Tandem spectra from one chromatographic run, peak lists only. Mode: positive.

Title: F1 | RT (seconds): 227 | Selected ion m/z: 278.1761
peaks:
m/z 278.1758 (30)
m/z 233.1149 (72)
m/z 218.0905 (71)
m/z 217.0832 (14)
m/z 205.0809 (55)
m/z 204.0732 (33)
m/z 203.0660 (34)
m/z 193.0799 (15)
m/z 192.0702 (31)
m/z 191.0644 (100)
m/z 179.0626 (38)
m/z 178.0556 (32)
m/z 155.0611 (39)
m/z 129.0422 (24)
m/z 117.0408 (60)
m/z 115.0250 (15)
m/z 105.0393 (51)
m/z 91.0219 (46)
$$$$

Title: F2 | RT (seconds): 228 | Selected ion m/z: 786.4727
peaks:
m/z 671.3870 (17)
m/z 615.3464 (23)
m/z 614.8442 (27)
m/z 566.8181 (21)
m/z 566.3163 (31)
m/z 552.3196 (21)
m/z 478.2612 (39)
m/z 442.3049 (17)
m/z 441.3007 (62)
m/z 421.2389 (34)
m/z 393.2420 (43)
m/z 324.2170 (31)
m/z 280.1507 (24)
m/z 231.1529 (100)
m/z 211.1252 (59)
m/z 183.1276 (49)
m/z 86.0631 (44)
m/z 70.0292 (19)
$$$$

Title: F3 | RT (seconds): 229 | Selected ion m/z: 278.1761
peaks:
m/z 278.1763 (27)
m/z 233.1150 (64)
m/z 219.0942 (12)
m/z 218.0905 (63)
m/z 205.0811 (55)
m/z 204.0733 (35)
m/z 203.0656 (31)
m/z 193.0792 (14)
m/z 192.0707 (24)
m/z 191.0648 (100)
m/z 179.0631 (38)
m/z 178.0556 (34)
m/z 155.0611 (36)
m/z 129.0424 (22)
m/z 117.0411 (61)
m/z 115.0253 (13)
m/z 105.0393 (52)
m/z 91.0218 (45)
$$$$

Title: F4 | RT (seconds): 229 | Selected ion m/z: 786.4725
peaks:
m/z 615.3452 (19)
m/z 614.8447 (23)
m/z 566.8174 (24)
m/z 566.3168 (25)
m/z 552.3195 (22)
m/z 478.2617 (42)
m/z 442.3045 (16)
m/z 441.3009 (56)
m/z 421.2384 (30)
m/z 393.2412 (41)
m/z 324.2183 (28)
m/z 280.1516 (26)
m/z 231.1528 (100)
m/z 211.1255 (59)
m/z 189.0659 (24)
m/z 183.1273 (60)
m/z 86.0634 (51)
m/z 70.0294 (26)
$$$$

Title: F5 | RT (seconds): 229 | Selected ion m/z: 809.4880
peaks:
m/z 751.4373 (5)
m/z 638.3507 (4)
m/z 573.3441 (3)
m/z 572.3417 (4)
m/z 475.2762 (5)
m/z 474.2743 (32)
m/z 473.2710 (100)
m/z 377.2205 (3)
m/z 376.2144 (11)
m/z 361.1865 (4)
m/z 360.1823 (22)
m/z 342.1710 (7)
m/z 279.1574 (4)
m/z 263.1236 (5)
m/z 245.1117 (5)
m/z 217.1151 (4)
m/z 189.0654 (4)
m/z 120.0524 (5)
$$$$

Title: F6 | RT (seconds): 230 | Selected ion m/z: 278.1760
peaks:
m/z 278.1761 (23)
m/z 233.1153 (62)
m/z 218.0905 (70)
m/z 217.0826 (17)
m/z 205.0814 (55)
m/z 204.0727 (33)
m/z 203.0657 (35)
m/z 193.0788 (16)
m/z 192.0711 (26)
m/z 191.0648 (100)
m/z 179.0632 (29)
m/z 178.0559 (26)
m/z 155.0611 (33)
m/z 129.0424 (19)
m/z 117.0410 (62)
m/z 115.0247 (14)
m/z 105.0396 (60)
m/z 91.0218 (48)
$$$$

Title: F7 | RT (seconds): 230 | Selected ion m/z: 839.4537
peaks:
m/z 608.3457 (15)
m/z 607.3431 (38)
m/z 584.3264 (19)
m/z 583.3220 (55)
m/z 509.2768 (33)
m/z 508.2728 (100)
m/z 489.2337 (29)
m/z 480.2773 (26)
m/z 455.2601 (15)
m/z 410.2048 (19)
m/z 409.2011 (87)
m/z 381.2045 (39)
m/z 342.1724 (11)
m/z 340.1761 (14)
m/z 310.1281 (18)
m/z 263.1255 (17)
m/z 227.0854 (24)
m/z 169.1105 (22)
$$$$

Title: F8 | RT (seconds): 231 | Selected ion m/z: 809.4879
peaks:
m/z 751.4426 (6)
m/z 638.3531 (4)
m/z 572.3428 (4)
m/z 475.2766 (5)
m/z 474.2749 (33)
m/z 473.2709 (100)
m/z 376.2142 (11)
m/z 361.1846 (4)
m/z 360.1821 (24)
m/z 342.1709 (8)
m/z 279.1577 (4)
m/z 263.1233 (8)
m/z 245.1117 (5)
m/z 211.1247 (4)
m/z 189.0659 (6)
m/z 183.1278 (4)
m/z 120.0531 (5)
m/z 70.0293 (4)
$$$$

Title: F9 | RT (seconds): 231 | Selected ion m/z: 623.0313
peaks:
m/z 623.0317 (98)
m/z 558.0150 (34)
m/z 541.0068 (10)
m/z 540.0034 (100)
m/z 477.9840 (37)
m/z 475.9887 (24)
m/z 457.9787 (7)
m/z 455.9821 (19)
m/z 415.9657 (14)
m/z 413.9695 (16)
m/z 393.9630 (22)
m/z 351.9493 (9)
m/z 331.9432 (12)
m/z 329.9493 (4)
m/z 290.9128 (4)
m/z 289.9301 (6)
m/z 269.9220 (4)
m/z 189.0660 (20)
$$$$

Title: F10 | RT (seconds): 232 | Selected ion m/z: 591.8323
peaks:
m/z 591.8312 (18)
m/z 501.3722 (9)
m/z 420.1882 (11)
m/z 388.2840 (9)
m/z 377.1818 (10)
m/z 376.1787 (40)
m/z 307.0988 (28)
m/z 289.0878 (8)
m/z 275.1937 (28)
m/z 263.0879 (18)
m/z 242.1685 (11)
m/z 233.1469 (12)
m/z 147.0875 (11)
m/z 129.0751 (35)
m/z 121.0558 (10)
m/z 120.0524 (100)
m/z 86.0632 (33)
m/z 84.0474 (8)
$$$$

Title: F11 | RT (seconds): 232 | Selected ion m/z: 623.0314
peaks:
m/z 623.0314 (90)
m/z 558.0144 (33)
m/z 541.0061 (10)
m/z 540.0036 (100)
m/z 477.9844 (37)
m/z 475.9896 (22)
m/z 457.9794 (6)
m/z 455.9824 (20)
m/z 415.9654 (13)
m/z 413.9691 (14)
m/z 393.9630 (24)
m/z 373.9544 (5)
m/z 353.9450 (5)
m/z 351.9496 (9)
m/z 331.9425 (13)
m/z 289.9298 (7)
m/z 269.9222 (5)
m/z 189.0657 (21)
$$$$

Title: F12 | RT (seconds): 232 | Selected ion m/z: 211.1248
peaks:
m/z 211.1242 (59)
m/z 183.1272 (40)
m/z 166.0991 (9)
m/z 155.1275 (9)
m/z 155.0566 (7)
m/z 154.0488 (100)
m/z 153.0423 (17)
m/z 139.1050 (6)
m/z 138.1011 (91)
m/z 137.0420 (9)
m/z 134.9978 (8)
m/z 127.0573 (8)
m/z 126.0487 (7)
m/z 114.0616 (35)
m/z 110.0312 (10)
m/z 98.0284 (65)
m/z 86.0629 (25)
m/z 70.0295 (60)
$$$$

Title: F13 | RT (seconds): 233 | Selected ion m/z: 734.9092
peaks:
m/z 680.4014 (7)
m/z 644.0121 (6)
m/z 601.3318 (5)
m/z 263.1260 (8)
m/z 231.1530 (9)
m/z 229.1369 (5)
m/z 227.0848 (6)
m/z 211.1248 (6)
m/z 190.0693 (10)
m/z 189.0662 (100)
m/z 188.0819 (5)
m/z 183.1271 (8)
m/z 171.0535 (8)
m/z 155.0567 (5)
m/z 120.0528 (9)
m/z 86.0630 (17)
m/z 86.0268 (10)
m/z 70.0296 (7)
$$$$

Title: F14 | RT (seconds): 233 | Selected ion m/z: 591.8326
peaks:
m/z 591.8323 (16)
m/z 501.3721 (7)
m/z 420.1885 (8)
m/z 377.1828 (10)
m/z 376.1783 (33)
m/z 307.0985 (24)
m/z 289.0869 (8)
m/z 275.1937 (28)
m/z 263.0877 (15)
m/z 242.1693 (8)
m/z 233.1475 (10)
m/z 189.0660 (28)
m/z 147.0875 (11)
m/z 129.0751 (33)
m/z 121.0556 (10)
m/z 120.0522 (100)
m/z 86.0632 (32)
m/z 84.0471 (7)
$$$$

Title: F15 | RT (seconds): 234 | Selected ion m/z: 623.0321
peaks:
m/z 623.0318 (92)
m/z 558.0150 (33)
m/z 541.0056 (10)
m/z 540.0040 (100)
m/z 477.9850 (39)
m/z 475.9893 (22)
m/z 457.9784 (6)
m/z 455.9828 (20)
m/z 415.9661 (14)
m/z 413.9703 (15)
m/z 393.9630 (22)
m/z 373.9555 (5)
m/z 353.9445 (4)
m/z 351.9501 (9)
m/z 333.9398 (4)
m/z 331.9428 (13)
m/z 289.9304 (8)
m/z 189.0658 (12)
$$$$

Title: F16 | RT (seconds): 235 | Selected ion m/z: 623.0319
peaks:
m/z 623.0308 (86)
m/z 558.0148 (32)
m/z 541.0050 (10)
m/z 540.0033 (100)
m/z 477.9845 (38)
m/z 475.9896 (22)
m/z 457.9776 (7)
m/z 455.9820 (19)
m/z 415.9652 (13)
m/z 413.9697 (16)
m/z 395.9583 (5)
m/z 393.9627 (24)
m/z 351.9505 (10)
m/z 331.9427 (12)
m/z 329.9456 (5)
m/z 289.9302 (7)
m/z 269.9220 (5)
m/z 189.0661 (6)
$$$$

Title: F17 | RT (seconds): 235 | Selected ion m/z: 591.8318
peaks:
m/z 591.8283 (10)
m/z 420.1902 (8)
m/z 376.1790 (29)
m/z 307.0990 (25)
m/z 275.1923 (28)
m/z 263.1245 (16)
m/z 263.0881 (13)
m/z 242.1686 (10)
m/z 233.1471 (9)
m/z 189.0660 (43)
m/z 171.0536 (14)
m/z 147.0879 (9)
m/z 129.0748 (40)
m/z 121.0564 (8)
m/z 120.0525 (100)
m/z 86.0628 (30)
m/z 86.0279 (9)
m/z 70.0283 (9)
$$$$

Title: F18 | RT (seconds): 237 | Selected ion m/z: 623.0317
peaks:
m/z 623.0314 (88)
m/z 558.0151 (31)
m/z 541.0071 (9)
m/z 540.0038 (100)
m/z 477.9852 (36)
m/z 475.9893 (22)
m/z 457.9786 (6)
m/z 455.9819 (18)
m/z 415.9658 (12)
m/z 413.9694 (15)
m/z 393.9635 (24)
m/z 351.9504 (9)
m/z 331.9430 (12)
m/z 290.9141 (5)
m/z 289.9314 (8)
m/z 287.9339 (5)
m/z 269.9220 (4)
m/z 189.0657 (23)
$$$$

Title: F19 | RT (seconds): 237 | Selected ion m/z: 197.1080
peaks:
m/z 197.1096 (29)
m/z 180.0793 (6)
m/z 170.1124 (5)
m/z 169.1091 (28)
m/z 154.0488 (100)
m/z 153.0405 (14)
m/z 152.0809 (5)
m/z 141.1148 (9)
m/z 136.9910 (5)
m/z 130.9756 (6)
m/z 124.9900 (5)
m/z 124.0835 (31)
m/z 116.9572 (5)
m/z 100.0435 (6)
m/z 98.9442 (11)
m/z 98.0284 (35)
m/z 72.0451 (20)
m/z 70.0289 (31)
$$$$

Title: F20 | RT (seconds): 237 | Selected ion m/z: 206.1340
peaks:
m/z 148.9865 (6)
m/z 134.9952 (9)
m/z 132.9301 (6)
m/z 130.9757 (10)
m/z 122.9961 (8)
m/z 118.0352 (5)
m/z 105.0397 (100)
m/z 103.0227 (32)
m/z 102.0619 (5)
m/z 98.9875 (8)
m/z 92.9869 (7)
m/z 79.0195 (12)
$$$$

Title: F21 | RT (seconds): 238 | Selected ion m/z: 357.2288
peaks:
m/z 211.1508 (9)
m/z 193.1373 (9)
m/z 184.1555 (16)
m/z 183.1524 (100)
m/z 175.1253 (9)
m/z 147.0511 (8)
m/z 137.0695 (5)
m/z 133.0744 (6)
m/z 130.0232 (21)
m/z 129.0393 (8)
m/z 123.0892 (12)
m/z 120.0505 (7)
m/z 119.0566 (6)
m/z 110.0406 (4)
m/z 109.0705 (15)
m/z 95.0531 (8)
m/z 84.0105 (5)
m/z 83.0520 (6)
$$$$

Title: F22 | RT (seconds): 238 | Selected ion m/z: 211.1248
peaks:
m/z 211.1247 (77)
m/z 194.0974 (8)
m/z 183.1276 (33)
m/z 166.1002 (9)
m/z 155.1297 (14)
m/z 155.0551 (14)
m/z 154.0488 (100)
m/z 153.0410 (24)
m/z 138.1012 (89)
m/z 130.9739 (10)
m/z 127.0607 (9)
m/z 126.0530 (8)
m/z 114.0624 (51)
m/z 110.0287 (14)
m/z 98.0287 (99)
m/z 86.0626 (19)
m/z 72.0085 (21)
m/z 70.0294 (85)
$$$$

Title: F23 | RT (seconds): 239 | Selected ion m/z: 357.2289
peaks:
m/z 335.0647 (18)
m/z 317.0506 (28)
m/z 312.1045 (15)
m/z 215.0000 (9)
m/z 193.1364 (11)
m/z 184.1571 (13)
m/z 183.1526 (100)
m/z 147.0529 (9)
m/z 130.0224 (13)
m/z 129.0757 (9)
m/z 123.0890 (9)
m/z 121.0555 (8)
m/z 120.0520 (59)
m/z 110.0421 (22)
m/z 109.0711 (14)
m/z 95.0539 (11)
m/z 84.0096 (9)
m/z 81.0344 (13)
$$$$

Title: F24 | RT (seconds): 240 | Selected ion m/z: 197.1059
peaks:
m/z 180.0809 (7)
m/z 169.1096 (33)
m/z 155.0526 (7)
m/z 154.0493 (100)
m/z 153.0405 (21)
m/z 141.1145 (13)
m/z 127.0612 (7)
m/z 127.0106 (8)
m/z 126.0040 (34)
m/z 124.9903 (8)
m/z 124.0843 (54)
m/z 111.9963 (8)
m/z 110.0386 (7)
m/z 100.0434 (12)
m/z 98.9427 (11)
m/z 98.0283 (62)
m/z 72.0452 (17)
m/z 70.0293 (45)
$$$$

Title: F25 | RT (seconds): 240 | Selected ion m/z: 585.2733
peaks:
m/z 307.0983 (18)
m/z 289.0851 (11)
m/z 266.1449 (8)
m/z 263.1240 (32)
m/z 226.1376 (16)
m/z 217.1133 (6)
m/z 197.1084 (7)
m/z 169.1107 (15)
m/z 166.0623 (6)
m/z 136.0492 (12)
m/z 129.0753 (19)
m/z 121.0561 (10)
m/z 120.0526 (100)
m/z 110.0414 (21)
m/z 86.0636 (30)
m/z 86.0266 (7)
m/z 84.0474 (6)
m/z 70.0286 (10)
$$$$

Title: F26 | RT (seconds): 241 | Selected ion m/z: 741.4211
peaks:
m/z 494.2445 (7)
m/z 493.2401 (20)
m/z 465.2446 (9)
m/z 381.1562 (19)
m/z 380.1516 (85)
m/z 284.0979 (20)
m/z 283.0939 (100)
m/z 263.1247 (8)
m/z 256.1006 (9)
m/z 255.0970 (48)
m/z 227.0986 (10)
m/z 189.0665 (7)
m/z 183.1278 (7)
m/z 171.0531 (9)
m/z 129.0741 (6)
m/z 120.0527 (8)
m/z 86.0633 (9)
m/z 70.0287 (8)
$$$$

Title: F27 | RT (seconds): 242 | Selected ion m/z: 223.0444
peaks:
m/z 210.9919 (8)
m/z 209.9915 (16)
m/z 208.9922 (100)
m/z 208.0138 (14)
m/z 207.0135 (53)
m/z 198.9706 (4)
m/z 196.9588 (7)
m/z 192.9780 (9)
m/z 191.9819 (10)
m/z 190.9806 (67)
m/z 169.0116 (12)
m/z 162.9468 (6)
m/z 152.9795 (4)
m/z 151.0001 (11)
m/z 148.9854 (6)
m/z 132.9857 (5)
m/z 130.9746 (7)
m/z 118.9674 (4)
$$$$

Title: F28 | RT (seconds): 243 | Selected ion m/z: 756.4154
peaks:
m/z 756.4148 (100)
m/z 717.4525 (9)
m/z 604.3644 (20)
m/z 546.8151 (12)
m/z 476.2656 (19)
m/z 421.1913 (11)
m/z 420.1882 (38)
m/z 392.1916 (15)
m/z 376.1778 (27)
m/z 308.1027 (10)
m/z 307.0992 (60)
m/z 279.1017 (11)
m/z 257.1820 (12)
m/z 242.1715 (9)
m/z 173.1063 (9)
m/z 129.0752 (25)
m/z 120.0521 (66)
m/z 86.0632 (35)
$$$$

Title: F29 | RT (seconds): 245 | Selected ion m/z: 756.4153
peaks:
m/z 756.4144 (100)
m/z 604.3641 (20)
m/z 546.8156 (18)
m/z 476.2673 (19)
m/z 421.1911 (15)
m/z 420.1878 (48)
m/z 392.1925 (15)
m/z 376.1790 (38)
m/z 360.1819 (15)
m/z 308.1025 (21)
m/z 307.0993 (80)
m/z 279.1024 (13)
m/z 257.1820 (15)
m/z 242.1715 (13)
m/z 173.1061 (12)
m/z 129.0749 (48)
m/z 120.0525 (86)
m/z 86.0632 (55)
$$$$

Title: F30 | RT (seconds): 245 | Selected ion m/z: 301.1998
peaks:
m/z 284.1719 (4)
m/z 187.1672 (10)
m/z 186.1637 (97)
m/z 169.1350 (8)
m/z 151.1243 (13)
m/z 134.0361 (5)
m/z 133.0340 (100)
m/z 116.0052 (37)
m/z 109.0710 (24)
m/z 98.9761 (13)
m/z 95.0537 (54)
m/z 88.0066 (20)
m/z 87.0222 (44)
m/z 85.0682 (6)
m/z 83.0514 (5)
m/z 81.0357 (9)
m/z 73.9881 (15)
m/z 67.0170 (5)
$$$$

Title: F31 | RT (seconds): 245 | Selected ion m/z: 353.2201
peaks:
m/z 353.2187 (100)
m/z 351.2055 (35)
m/z 335.2098 (19)
m/z 310.2633 (8)
m/z 270.1751 (10)
m/z 259.1533 (18)
m/z 231.1049 (10)
m/z 203.0856 (7)
m/z 193.0796 (7)
m/z 185.1098 (10)
m/z 157.0769 (8)
m/z 148.9873 (11)
m/z 130.9732 (7)
m/z 129.0750 (17)
m/z 120.0522 (7)
m/z 116.0386 (7)
m/z 110.0421 (17)
m/z 70.0309 (10)
$$$$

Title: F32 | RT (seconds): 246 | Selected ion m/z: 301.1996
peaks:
m/z 284.1728 (8)
m/z 187.1655 (11)
m/z 186.1637 (100)
m/z 169.1317 (7)
m/z 133.0337 (81)
m/z 116.0048 (39)
m/z 113.0304 (19)
m/z 110.0424 (8)
m/z 109.0710 (19)
m/z 98.9757 (8)
m/z 97.9922 (9)
m/z 95.0532 (93)
m/z 88.0422 (8)
m/z 88.0069 (27)
m/z 87.0225 (48)
m/z 85.0664 (17)
m/z 81.0351 (9)
m/z 73.9883 (32)
$$$$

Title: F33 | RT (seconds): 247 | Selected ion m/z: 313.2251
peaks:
m/z 277.2012 (13)
m/z 169.0989 (10)
m/z 163.0882 (15)
m/z 153.1034 (12)
m/z 149.1084 (10)
m/z 141.1015 (100)
m/z 135.0890 (18)
m/z 133.0729 (13)
m/z 130.0216 (9)
m/z 127.0853 (9)
m/z 125.0683 (9)
m/z 119.0583 (11)
m/z 109.0706 (16)
m/z 107.0558 (11)
m/z 105.0377 (10)
m/z 95.0547 (12)
m/z 93.0376 (10)
m/z 79.0202 (12)
$$$$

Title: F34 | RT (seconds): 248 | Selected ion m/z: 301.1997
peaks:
m/z 276.1955 (3)
m/z 261.1284 (8)
m/z 248.1244 (9)
m/z 208.1232 (6)
m/z 205.0646 (8)
m/z 187.1686 (3)
m/z 186.1639 (22)
m/z 183.0582 (6)
m/z 176.0571 (4)
m/z 133.0347 (14)
m/z 116.0076 (6)
m/z 114.0343 (5)
m/z 113.0302 (100)
m/z 109.0463 (3)
m/z 95.0530 (12)
m/z 88.0076 (5)
m/z 87.0220 (11)
m/z 68.9960 (5)
$$$$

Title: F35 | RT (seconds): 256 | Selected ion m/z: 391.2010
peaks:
m/z 391.2008 (100)
m/z 389.2108 (24)
m/z 351.1641 (2)
m/z 213.0719 (2)
m/z 197.1079 (4)
m/z 183.1281 (2)
m/z 183.0953 (2)
m/z 171.0403 (3)
m/z 167.0696 (2)
m/z 148.9874 (2)
m/z 130.9724 (2)
m/z 129.0744 (2)
m/z 120.0522 (4)
m/z 110.0411 (4)
m/z 86.0651 (3)
m/z 84.0479 (4)
m/z 84.0111 (2)
m/z 70.0298 (3)
$$$$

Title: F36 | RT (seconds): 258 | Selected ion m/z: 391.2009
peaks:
m/z 391.2018 (100)
m/z 389.2105 (25)
m/z 293.1938 (2)
m/z 233.1358 (2)
m/z 231.1024 (3)
m/z 223.0317 (3)
m/z 205.0950 (2)
m/z 197.1078 (7)
m/z 187.0055 (3)
m/z 180.0919 (3)
m/z 166.0355 (3)
m/z 163.1267 (3)
m/z 148.9882 (5)
m/z 130.9758 (6)
m/z 129.0742 (6)
m/z 120.0540 (8)
m/z 110.0412 (6)
m/z 84.0106 (3)
$$$$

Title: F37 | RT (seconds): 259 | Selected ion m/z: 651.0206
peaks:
m/z 376.1772 (35)
m/z 372.1869 (16)
m/z 344.1876 (29)
m/z 323.0939 (38)
m/z 295.0989 (29)
m/z 294.1688 (18)
m/z 263.1223 (18)
m/z 263.0864 (23)
m/z 233.1476 (22)
m/z 231.0928 (21)
m/z 176.0156 (31)
m/z 171.0551 (16)
m/z 147.0882 (20)
m/z 143.0909 (15)
m/z 129.0745 (67)
m/z 120.0523 (100)
m/z 86.0636 (32)
m/z 84.0476 (19)
$$$$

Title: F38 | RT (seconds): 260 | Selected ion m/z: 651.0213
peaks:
m/z 441.2410 (13)
m/z 376.1789 (35)
m/z 344.1855 (27)
m/z 323.0939 (30)
m/z 295.1004 (16)
m/z 294.1693 (24)
m/z 263.1244 (16)
m/z 233.1473 (17)
m/z 231.0936 (16)
m/z 201.1037 (14)
m/z 189.0674 (13)
m/z 176.0150 (25)
m/z 147.0878 (23)
m/z 129.0744 (45)
m/z 120.0522 (100)
m/z 110.0408 (14)
m/z 86.0619 (20)
m/z 84.0472 (16)
$$$$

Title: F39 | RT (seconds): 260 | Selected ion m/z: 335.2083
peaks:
m/z 335.2077 (100)
m/z 333.1949 (9)
m/z 333.1579 (19)
m/z 318.1955 (7)
m/z 317.2013 (11)
m/z 193.0758 (5)
m/z 168.9953 (7)
m/z 167.0674 (5)
m/z 166.9985 (9)
m/z 159.0939 (6)
m/z 154.0984 (5)
m/z 148.9875 (13)
m/z 147.0893 (7)
m/z 110.0420 (10)
m/z 105.0399 (9)
$$$$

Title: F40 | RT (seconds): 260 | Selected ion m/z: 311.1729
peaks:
m/z 309.1209 (10)
m/z 237.0944 (12)
m/z 211.1011 (8)
m/z 210.1006 (14)
m/z 209.0974 (100)
m/z 200.1813 (7)
m/z 200.1412 (8)
m/z 192.0905 (8)
m/z 191.0855 (23)
m/z 181.0986 (8)
m/z 181.0262 (11)
m/z 163.0873 (16)
m/z 153.0314 (22)
m/z 151.0883 (7)
m/z 135.0900 (12)
m/z 111.0148 (22)
m/z 109.0707 (9)
m/z 95.0541 (10)
$$$$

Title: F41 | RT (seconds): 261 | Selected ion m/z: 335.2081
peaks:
m/z 335.2081 (100)
m/z 333.1908 (5)
m/z 333.1552 (19)
m/z 317.1570 (6)
m/z 271.0675 (6)
m/z 205.0231 (6)
m/z 202.0859 (6)
m/z 188.0466 (8)
m/z 174.1064 (6)
m/z 173.1103 (6)
m/z 154.0959 (6)
m/z 148.9863 (7)
m/z 141.0385 (6)
m/z 130.9729 (15)
m/z 121.0708 (6)
m/z 110.0407 (9)
m/z 93.0380 (9)
m/z 84.0492 (5)
$$$$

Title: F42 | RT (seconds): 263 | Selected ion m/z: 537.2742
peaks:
m/z 535.3224 (38)
m/z 326.1620 (21)
m/z 264.1258 (22)
m/z 263.1230 (100)
m/z 245.1130 (19)
m/z 226.1385 (29)
m/z 217.1156 (18)
m/z 197.1076 (22)
m/z 169.1095 (34)
m/z 166.0628 (16)
m/z 155.0578 (18)
m/z 136.0490 (27)
m/z 129.0752 (54)
m/z 127.0609 (16)
m/z 120.0524 (25)
m/z 110.0408 (17)
m/z 84.0461 (24)
m/z 70.0292 (30)
$$$$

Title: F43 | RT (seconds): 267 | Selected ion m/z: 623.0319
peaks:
m/z 623.0319 (86)
m/z 558.0148 (34)
m/z 541.0043 (10)
m/z 540.0032 (100)
m/z 477.9853 (37)
m/z 475.9891 (24)
m/z 457.9786 (6)
m/z 455.9828 (20)
m/z 415.9659 (13)
m/z 413.9705 (16)
m/z 393.9626 (25)
m/z 353.9462 (6)
m/z 351.9493 (10)
m/z 331.9430 (14)
m/z 290.9145 (5)
m/z 289.9307 (7)
m/z 269.9226 (6)
m/z 125.9642 (5)
$$$$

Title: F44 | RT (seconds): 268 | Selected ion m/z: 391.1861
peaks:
m/z 391.1856 (100)
m/z 376.1811 (4)
m/z 375.1866 (23)
m/z 374.1830 (88)
m/z 361.1554 (4)
m/z 360.1599 (13)
m/z 359.1586 (50)
m/z 336.1256 (6)
m/z 335.1193 (21)
m/z 319.1242 (4)
m/z 318.1158 (12)
m/z 303.0914 (6)
m/z 227.0549 (10)
m/z 212.0629 (5)
m/z 211.0590 (29)
m/z 195.0654 (4)
m/z 195.0269 (4)
m/z 154.9922 (6)
$$$$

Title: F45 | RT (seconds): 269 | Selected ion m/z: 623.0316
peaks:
m/z 623.0313 (86)
m/z 558.0139 (33)
m/z 541.0055 (10)
m/z 540.0037 (100)
m/z 477.9850 (38)
m/z 475.9892 (24)
m/z 457.9805 (7)
m/z 455.9815 (21)
m/z 415.9660 (15)
m/z 413.9699 (15)
m/z 393.9630 (24)
m/z 373.9561 (5)
m/z 351.9500 (10)
m/z 331.9433 (13)
m/z 291.9248 (5)
m/z 290.9135 (5)
m/z 289.9298 (9)
m/z 287.9335 (5)
$$$$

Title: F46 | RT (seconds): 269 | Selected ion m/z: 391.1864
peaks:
m/z 391.1859 (100)
m/z 376.1856 (9)
m/z 375.1854 (31)
m/z 374.1824 (100)
m/z 361.1600 (4)
m/z 360.1617 (15)
m/z 359.1591 (58)
m/z 336.1230 (8)
m/z 335.1215 (24)
m/z 319.1196 (5)
m/z 318.1173 (12)
m/z 303.0930 (6)
m/z 227.0571 (8)
m/z 212.0616 (6)
m/z 211.0591 (32)
m/z 195.0266 (6)
m/z 179.0309 (7)
m/z 154.9927 (8)
$$$$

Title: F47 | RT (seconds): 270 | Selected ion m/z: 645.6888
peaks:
m/z 644.0046 (6)
m/z 570.2861 (5)
m/z 441.2457 (7)
m/z 377.1810 (6)
m/z 376.1769 (23)
m/z 307.0979 (18)
m/z 294.1678 (15)
m/z 289.0909 (6)
m/z 263.0879 (14)
m/z 257.1791 (5)
m/z 233.1474 (11)
m/z 147.0883 (12)
m/z 130.0576 (6)
m/z 129.0752 (30)
m/z 121.0544 (10)
m/z 120.0521 (100)
m/z 86.0639 (19)
m/z 84.0479 (5)
$$$$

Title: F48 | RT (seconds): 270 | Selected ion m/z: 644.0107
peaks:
m/z 376.1772 (19)
m/z 330.1554 (5)
m/z 307.0978 (11)
m/z 294.1681 (9)
m/z 289.0876 (8)
m/z 263.0861 (14)
m/z 261.1455 (5)
m/z 235.0912 (6)
m/z 233.1475 (14)
m/z 201.1036 (6)
m/z 173.1054 (6)
m/z 147.0878 (12)
m/z 130.0593 (7)
m/z 129.0749 (29)
m/z 121.0555 (8)
m/z 120.0523 (100)
m/z 86.0627 (18)
m/z 84.0475 (9)
$$$$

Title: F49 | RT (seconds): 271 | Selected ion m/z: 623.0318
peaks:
m/z 623.0314 (83)
m/z 558.0144 (32)
m/z 541.0049 (9)
m/z 540.0034 (100)
m/z 477.9848 (38)
m/z 475.9889 (22)
m/z 457.9781 (6)
m/z 455.9821 (19)
m/z 415.9658 (15)
m/z 413.9702 (13)
m/z 393.9626 (22)
m/z 373.9560 (5)
m/z 353.9463 (6)
m/z 351.9503 (10)
m/z 331.9437 (13)
m/z 290.9147 (5)
m/z 289.9304 (7)
m/z 269.9230 (5)
$$$$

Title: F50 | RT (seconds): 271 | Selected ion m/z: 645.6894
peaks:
m/z 489.2670 (6)
m/z 441.2435 (8)
m/z 437.1895 (6)
m/z 377.1828 (6)
m/z 376.1767 (25)
m/z 307.0982 (18)
m/z 294.1689 (15)
m/z 289.0885 (6)
m/z 263.0870 (14)
m/z 233.1465 (15)
m/z 201.1035 (6)
m/z 147.0878 (13)
m/z 130.0597 (6)
m/z 129.0750 (24)
m/z 121.0558 (10)
m/z 120.0523 (100)
m/z 86.0631 (25)
m/z 84.0472 (8)
$$$$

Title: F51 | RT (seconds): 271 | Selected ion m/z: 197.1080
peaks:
m/z 197.1071 (38)
m/z 180.0815 (6)
m/z 169.1108 (31)
m/z 154.0489 (100)
m/z 153.0405 (15)
m/z 150.9416 (4)
m/z 141.1119 (12)
m/z 137.0440 (4)
m/z 136.9904 (4)
m/z 126.0507 (5)
m/z 124.0836 (42)
m/z 116.9560 (6)
m/z 112.0842 (8)
m/z 100.0445 (11)
m/z 98.9429 (10)
m/z 98.0283 (52)
m/z 72.0460 (16)
m/z 70.0290 (42)
$$$$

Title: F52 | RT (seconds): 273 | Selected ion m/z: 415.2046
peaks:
m/z 135.0532 (14)
m/z 133.0389 (3)
m/z 120.0596 (13)
m/z 119.0568 (100)
m/z 117.0404 (3)
m/z 107.0554 (13)
m/z 91.0213 (4)
$$$$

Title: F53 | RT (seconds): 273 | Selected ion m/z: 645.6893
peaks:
m/z 441.2438 (7)
m/z 437.1866 (10)
m/z 376.1783 (23)
m/z 307.0994 (15)
m/z 294.1682 (14)
m/z 289.0867 (8)
m/z 263.0875 (13)
m/z 261.1444 (6)
m/z 235.0907 (5)
m/z 233.1470 (15)
m/z 201.1038 (8)
m/z 147.0877 (14)
m/z 130.0586 (7)
m/z 129.0755 (24)
m/z 121.0553 (10)
m/z 120.0524 (100)
m/z 86.0633 (21)
m/z 84.0471 (8)
$$$$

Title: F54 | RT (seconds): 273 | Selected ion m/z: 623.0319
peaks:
m/z 623.0315 (92)
m/z 558.0151 (35)
m/z 541.0071 (9)
m/z 540.0037 (100)
m/z 477.9847 (38)
m/z 475.9884 (22)
m/z 457.9777 (6)
m/z 455.9821 (22)
m/z 415.9660 (15)
m/z 413.9692 (15)
m/z 393.9629 (21)
m/z 353.9463 (4)
m/z 351.9500 (9)
m/z 331.9433 (12)
m/z 290.9136 (4)
m/z 289.9292 (7)
m/z 287.9341 (4)
m/z 269.9228 (4)
$$$$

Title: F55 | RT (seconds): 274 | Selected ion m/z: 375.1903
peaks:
m/z 375.1900 (100)
m/z 360.1870 (6)
m/z 359.1901 (29)
m/z 358.1866 (97)
m/z 345.1630 (4)
m/z 344.1660 (18)
m/z 343.1626 (62)
m/z 320.1279 (3)
m/z 319.1247 (11)
m/z 315.1296 (2)
m/z 302.1214 (7)
m/z 287.0966 (3)
m/z 212.0636 (3)
m/z 211.0595 (19)
m/z 195.0629 (4)
m/z 179.0303 (8)
m/z 154.9917 (5)
m/z 138.9954 (2)
$$$$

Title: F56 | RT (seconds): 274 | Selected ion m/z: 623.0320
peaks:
m/z 623.0316 (91)
m/z 558.0153 (31)
m/z 541.0063 (9)
m/z 540.0041 (100)
m/z 477.9855 (38)
m/z 475.9900 (22)
m/z 457.9765 (6)
m/z 455.9823 (21)
m/z 415.9666 (13)
m/z 413.9701 (14)
m/z 395.9600 (5)
m/z 393.9630 (24)
m/z 373.9553 (5)
m/z 353.9477 (5)
m/z 351.9515 (8)
m/z 331.9430 (12)
m/z 289.9300 (7)
m/z 269.9222 (5)
$$$$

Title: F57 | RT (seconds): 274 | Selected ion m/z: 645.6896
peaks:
m/z 644.0087 (8)
m/z 489.2654 (8)
m/z 441.2453 (7)
m/z 377.1843 (8)
m/z 376.1799 (26)
m/z 375.1901 (15)
m/z 307.0995 (22)
m/z 294.1691 (14)
m/z 263.0870 (16)
m/z 233.1477 (14)
m/z 201.1027 (8)
m/z 147.0879 (14)
m/z 130.0597 (7)
m/z 129.0744 (25)
m/z 121.0557 (11)
m/z 120.0523 (100)
m/z 86.0635 (22)
m/z 84.0472 (10)
$$$$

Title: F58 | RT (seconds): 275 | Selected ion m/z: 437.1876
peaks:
m/z 437.1865 (100)
m/z 435.2631 (2)
m/z 422.1815 (2)
m/z 421.1811 (5)
m/z 416.1880 (6)
m/z 415.1834 (23)
m/z 412.6779 (3)
m/z 412.1768 (2)
m/z 399.1707 (4)
m/z 398.1763 (19)
m/z 397.1729 (88)
m/z 376.1927 (4)
m/z 375.1889 (13)
m/z 358.1894 (5)
m/z 343.1617 (3)
m/z 303.1069 (3)
$$$$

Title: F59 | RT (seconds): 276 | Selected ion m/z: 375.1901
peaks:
m/z 375.1898 (76)
m/z 360.1869 (7)
m/z 359.1901 (31)
m/z 358.1869 (100)
m/z 345.1626 (5)
m/z 344.1657 (23)
m/z 343.1626 (80)
m/z 320.1279 (3)
m/z 319.1247 (11)
m/z 315.1299 (3)
m/z 302.1209 (9)
m/z 287.0973 (4)
m/z 212.0640 (3)
m/z 211.0595 (18)
m/z 195.0636 (6)
m/z 179.0308 (12)
m/z 154.9915 (5)
m/z 138.9952 (3)
$$$$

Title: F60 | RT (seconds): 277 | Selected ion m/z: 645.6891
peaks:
m/z 644.0110 (8)
m/z 441.2398 (6)
m/z 376.1781 (17)
m/z 375.1913 (12)
m/z 335.2084 (6)
m/z 307.0981 (11)
m/z 294.1661 (16)
m/z 263.0875 (13)
m/z 257.1841 (6)
m/z 233.1476 (14)
m/z 201.1021 (7)
m/z 147.0869 (16)
m/z 129.0754 (25)
m/z 121.0550 (7)
m/z 120.0524 (100)
m/z 104.0213 (7)
m/z 86.0633 (19)
m/z 84.0469 (6)
$$$$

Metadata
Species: Staphylococcus sp.
Acquired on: impact HD
Preparation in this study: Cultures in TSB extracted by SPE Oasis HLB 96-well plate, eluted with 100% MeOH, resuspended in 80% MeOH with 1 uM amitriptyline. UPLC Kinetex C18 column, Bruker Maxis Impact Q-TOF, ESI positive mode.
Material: culture extract of skin isolate
Setting: human skin isolate
Extract: SPE HLB, 100% MeOH elution
Medium: TSB
Study: Human Skin Microbiome Isolates
